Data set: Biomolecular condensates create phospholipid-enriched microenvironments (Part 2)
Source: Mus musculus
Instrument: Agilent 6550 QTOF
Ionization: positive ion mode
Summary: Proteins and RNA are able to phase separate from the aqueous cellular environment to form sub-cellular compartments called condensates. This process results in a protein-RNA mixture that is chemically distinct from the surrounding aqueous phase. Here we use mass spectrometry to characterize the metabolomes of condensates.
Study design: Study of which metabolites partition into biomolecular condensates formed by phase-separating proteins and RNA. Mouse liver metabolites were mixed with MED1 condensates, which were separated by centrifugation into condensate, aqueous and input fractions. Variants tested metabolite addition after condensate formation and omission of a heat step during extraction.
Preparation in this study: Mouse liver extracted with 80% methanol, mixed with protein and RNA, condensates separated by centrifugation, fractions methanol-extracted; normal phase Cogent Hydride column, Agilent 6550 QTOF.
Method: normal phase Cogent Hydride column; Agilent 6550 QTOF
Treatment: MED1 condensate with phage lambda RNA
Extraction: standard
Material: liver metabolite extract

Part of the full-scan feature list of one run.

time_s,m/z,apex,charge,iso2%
1388,333.0,1.1e4,-,-
1388,317.9,9.6e3,-,-
1391,342.0,1.8e4,-,-
1391,129.1,1.2e4,-,-
1392,241.0,1.1e4,-,-
1392,339.0,7.4e3,-,-
1393,450.0,7.7e3,-,-
1394,513.9,3.7e4,-,-
1396,367.2,1.5e4,-,-
1398,327.0,2.0e4,-,-
1398,515.9,9.7e3,-,-
1399,184.1,1.7e4,-,-
1399,163.1,8.8e3,-,-
1399,317.1,8.6e3,-,-
1403,512.9,1.9e4,-,-
1403,229.0,9.1e3,-,-
1405,119.1,1.4e4,-,-
1410,617.9,1.5e4,-,-
1411,528.0,1.2e4,-,-
1412,330.1,3.4e4,-,-
1413,217.1,1.0e4,-,-
1415,249.1,2.9e4,-,-
1415,317.1,9.5e3,-,-
1417,435.0,1.2e4,-,-
1422,330.1,3.5e4,-,-
1422,367.2,1.8e4,-,-
1422,289.0,1.4e4,-,-
1426,215.0,1.5e4,-,-
1426,303.0,1.2e4,-,-
1430,250.0,2.8e4,-,-
1430,359.0,1.2e4,-,-
1432,418.0,1.4e4,-,-
1433,222.1,1.8e4,-,-
1434,229.0,1.3e4,-,-
1438,217.1,1.0e4,-,-
1443,236.1,3.3e4,-,-
1444,306.1,1.5e4,-,-
1447,372.0,1.5e4,-,-
1448,357.0,2.3e4,-,-
1449,280.0,2.5e4,-,-
1449,383.3,1.1e4,-,-
1451,340.0,1.6e4,-,-
1452,310.1,1.9e4,-,-
1453,217.1,1.0e4,-,-
1455,436.0,2.4e4,-,-
1456,279.0,1.3e4,-,-
1457,229.0,1.1e4,-,-
1468,317.1,1.3e4,-,-
1470,296.1,1.6e4,-,-
1472,435.0,1.1e4,-,-
1478,296.1,1.7e4,-,-
1484,262.0,1.6e4,-,-
1506,296.1,2.3e4,-,-
1509,262.0,1.3e4,-,-
1512,340.0,1.2e4,-,-
1520,247.1,2.3e4,-,-
1543,317.1,3.7e4,-,-
1553,241.0,9.5e3,-,-
1560,189.1,9.3e3,-,-
1570,163.1,9.9e3,-,-
1570,60.1,8.0e3,-,-
1572,225.1,8.1e3,-,-
1576,306.1,7.0e3,-,-
1579,342.2,7.7e3,-,-
1579,239.1,7.0e3,-,-
1583,119.1,1.2e4,-,-
1583,173.1,8.7e3,-,-
1584,111.1,2.3e4,-,-
1584,638.1,5.2e3,-,-
1585,133.1,7.0e3,-,-
1585,227.2,5.8e3,-,-
1587,176.1,2.6e4,-,-
1587,337.1,1.5e4,-,-
1587,629.2,1.4e4,1,-
1587,81.0,4.9e3,-,-
1587,88.1,3.2e3,-,-
1588,462.1,2.2e4,-,-
1588,121.0,9.1e3,-,-
1588,187.1,5.8e3,-,-
1588,116.1,4.5e3,-,-
1589,117.1,3.5e4,-,-
1589,149.1,1.4e4,-,-
1589,147.1,8.8e3,-,-
1589,226.2,5.8e3,-,-
1589,344.0,3.4e3,-,-
1590,645.1,1.7e4,1,13
1590,187.1,8.7e3,-,-
1590,667.1,6.7e3,-,-
1590,375.0,4.7e3,-,-
1590,113.1,3.5e3,-,-
1590,341.3,2.7e3,-,-
1591,353.0,2.6e4,-,-
1591,212.2,8.6e3,-,-
1591,683.1,8.3e3,-,-
1591,411.0,4.1e3,-,-
1592,133.1,5.8e3,-,-
1593,391.0,1.2e4,-,-
1593,226.2,1.2e4,-,-
1593,177.1,3.9e3,-,-
1593,834.9,3.3e3,-,-
1594,143.1,2.4e4,1,-
1594,129.1,2.1e4,-,-
1594,212.2,1.4e4,-,-
1594,255.2,1.4e4,1,-
1594,130.1,1.3e4,-,-
1594,130.1,1.1e4,-,-
1594,428.9,7.8e3,-,-
1594,122.1,6.4e3,-,-
1594,150.1,6.1e3,-,-
1594,142.1,6.0e3,-,-
1594,466.9,4.7e3,-,-
1595,482.9,3.0e4,-,-
1595,265.1,3.0e4,-,-
1595,124.1,2.4e4,-,-
1595,580.9,2.3e4,-,-
1595,238.1,2.2e4,1,-
1595,242.3,2.1e4,-,-
1595,303.1,1.9e4,-,-
1595,218.9,1.6e4,-,-
1595,278.2,1.4e4,-,-
1595,223.0,1.4e4,-,-
1595,41.0,1.3e4,-,-
1595,316.9,1.3e4,-,-
1595,155.1,1.3e4,-,-
1595,383.0,1.2e4,-,-
1595,432.9,1.2e4,-,-
1595,776.8,1.1e4,-,-
1595,206.1,1.1e4,-,-
1595,446.9,1.0e4,-,-
1595,138.0,1.0e4,-,-
1595,484.9,9.3e3,-,-
1595,234.2,8.5e3,-,-
1595,235.9,8.5e3,-,-
1595,421.0,7.7e3,-,-
1595,414.9,7.1e3,-,-
1595,199.1,7.0e3,-,-
1595,207.1,6.8e3,-,-
1595,196.1,6.2e3,-,-
1595,185.1,6.2e3,-,-
1595,162.1,6.2e3,-,-
1595,852.9,6.0e3,-,-
1595,214.2,5.8e3,-,-
1595,169.1,5.6e3,-,-
1595,220.1,5.0e3,-,-
1595,224.2,4.8e3,-,-
1595,252.2,4.7e3,-,-
1595,153.1,4.5e3,-,-
1595,208.9,4.1e3,-,-
1595,183.1,2.8e3,-,-
1595,273.1,2.8e3,-,-
1595,313.2,2.4e3,-,-
1596,132.1,3.2e4,-,-
1596,88.1,2.4e4,-,-
1596,125.1,2.3e4,-,-
1596,193.1,1.7e4,-,-
1596,142.1,1.5e4,-,-
1596,192.1,1.5e4,-,-
1596,128.1,1.5e4,-,-
1596,123.1,1.5e4,-,-
1596,109.1,1.3e4,-,-
1596,130.2,1.3e4,-,-
1596,97.1,1.3e4,-,-
1596,116.1,1.2e4,-,-
1596,155.1,1.1e4,-,-
1596,122.1,1.1e4,-,-
1596,119.1,1.1e4,-,-
1596,167.1,1.0e4,-,-
1596,99.1,1.0e4,-,-
1596,168.1,1.0e4,-,-
1596,136.1,9.7e3,-,-
1596,222.2,9.0e3,-,-
1596,94.1,7.3e3,-,-
1596,95.1,6.5e3,-,-
1596,182.1,6.2e3,-,-
1596,133.1,6.1e3,-,-
1596,218.1,5.9e3,-,-
1596,182.2,5.8e3,-,-
1596,181.1,5.0e3,-,-
1596,175.1,4.9e3,-,-
1596,211.2,4.8e3,-,-
1596,421.9,4.7e3,-,-
1596,168.1,4.6e3,-,-
1596,151.1,4.4e3,-,-
1596,84.1,4.3e3,-,-
1596,141.1,4.0e3,-,-
1596,219.2,3.8e3,-,-
1596,196.2,3.4e3,-,-
1596,441.3,2.8e3,-,-
1597,115.1,2.7e4,-,-
1597,110.1,2.1e4,-,-
1597,128.1,2.0e4,-,-
1597,154.1,2.0e4,-,-
1597,100.1,1.6e4,-,-
1597,126.1,1.4e4,-,-
1597,246.2,1.2e4,-,-
1597,850.9,1.2e4,-,-
1597,161.1,1.0e4,-,-
1597,192.1,8.8e3,-,-
1597,164.1,7.2e3,-,-
1597,812.9,7.1e3,-,-
1597,90.1,6.5e3,-,-
1597,204.2,6.3e3,-,-
1597,87.1,6.1e3,-,-
1597,98.1,6.0e3,-,-
1597,114.1,4.6e3,-,-
1597,342.1,3.8e3,-,-
1597,205.2,3.6e3,-,-
1598,775.0,1.1e4,1,-
1598,167.1,5.3e3,-,-
1598,315.2,4.8e3,-,-
1598,777.0,4.6e3,-,-
1598,217.1,4.4e3,-,-
1598,277.1,3.9e3,-,-
1598,181.2,2.9e3,-,-
1598,320.2,2.7e3,-,-
1598,260.2,2.4e3,-,-
1599,384.0,1.1e4,-,-
1599,172.1,5.5e3,-,-
1599,285.2,4.4e3,-,-
1599,190.1,2.9e3,-,-
1599,102.1,2.6e3,-,-
1600,699.1,2.2e4,1,28
1600,163.1,8.4e3,-,-
1600,759.0,7.0e3,-,-
1600,739.0,5.3e3,-,-
1600,149.1,3.9e3,-,-
1600,371.2,3.2e3,-,-
1600,401.2,3.2e3,-,-
1600,357.2,3.1e3,-,-
1600,245.1,3.0e3,-,-
1601,383.3,1.6e4,1,22
1601,88.1,1.4e4,-,-
1601,737.0,1.3e4,-,-
1601,461.4,1.3e4,1,-
1601,153.1,1.1e4,-,-
1601,180.1,7.3e3,-,-
1601,128.1,6.8e3,-,-
1601,97.1,5.5e3,-,-
1601,99.1,4.5e3,-,-
1601,188.1,3.7e3,-,-
1601,230.2,2.9e3,-,-
1601,355.0,2.8e3,-,-
1601,796.9,2.8e3,-,-
1601,413.3,2.6e3,-,-
1601,752.0,2.1e3,-,-
1602,247.1,1.6e4,-,-
1602,1029.1,7.6e3,-,-
1602,721.0,7.2e3,-,-
1602,231.1,5.1e3,-,-
1602,191.1,4.4e3,-,-
1602,329.2,4.4e3,-,-
1602,301.2,4.2e3,-,-
1602,89.1,4.2e3,-,-
1602,370.3,3.1e3,-,-
1602,397.3,2.7e3,-,-
1603,462.1,1.8e4,-,-
1603,119.1,1.7e4,-,-
1603,449.3,1.5e4,-,-
1603,129.1,1.3e4,-,-
1603,259.1,8.9e3,-,-
1603,1013.1,4.9e3,-,-
1603,197.2,4.0e3,-,-
1603,399.3,3.9e3,-,-
1603,215.1,3.2e3,-,-
1604,683.1,1.3e4,-,-
1604,991.1,1.3e4,1,-
1604,103.1,6.6e3,-,-
1604,675.1,5.6e3,-,-
1604,187.1,5.5e3,-,-
1604,343.3,4.7e3,-,-
1604,349.0,4.7e3,-,-
1604,133.1,4.6e3,-,-
1604,188.1,4.3e3,-,-
1605,350.2,2.5e4,-,-
1605,369.2,6.5e3,-,-
1605,429.4,4.7e3,-,-
1607,1006.1,6.6e3,-,-
1608,46.1,1.1e4,-,-
1608,975.2,9.8e3,-,-
1609,173.1,1.7e4,-,-
1609,121.1,1.0e4,-,-
1609,646.1,9.7e3,-,-
1611,201.1,1.1e4,-,-
1614,225.1,1.4e4,-,-
1615,187.1,1.2e4,-,-
1622,968.1,1.6e4,-,-
1632,317.1,1.8e4,-,-
1635,255.2,1.6e4,-,-
1643,222.1,2.2e4,-,-
1649,420.3,1.6e4,-,-
1651,342.2,1.8e4,-,-
1658,255.2,1.6e4,-,-
1662,306.1,1.7e4,-,-
1662,203.1,1.6e4,-,-
1663,638.1,1.8e4,-,-
1666,317.1,2.8e4,-,-
1667,190.1,1.8e4,-,-
1670,325.2,1.9e4,-,-
1671,317.1,2.6e4,-,-
1671,239.1,1.6e4,-,-
1674,317.1,2.6e4,-,-
1679,310.1,2.1e4,-,-
1692,317.1,2.7e4,-,-
1725,222.1,1.8e4,-,-
1726,638.1,1.9e4,-,-
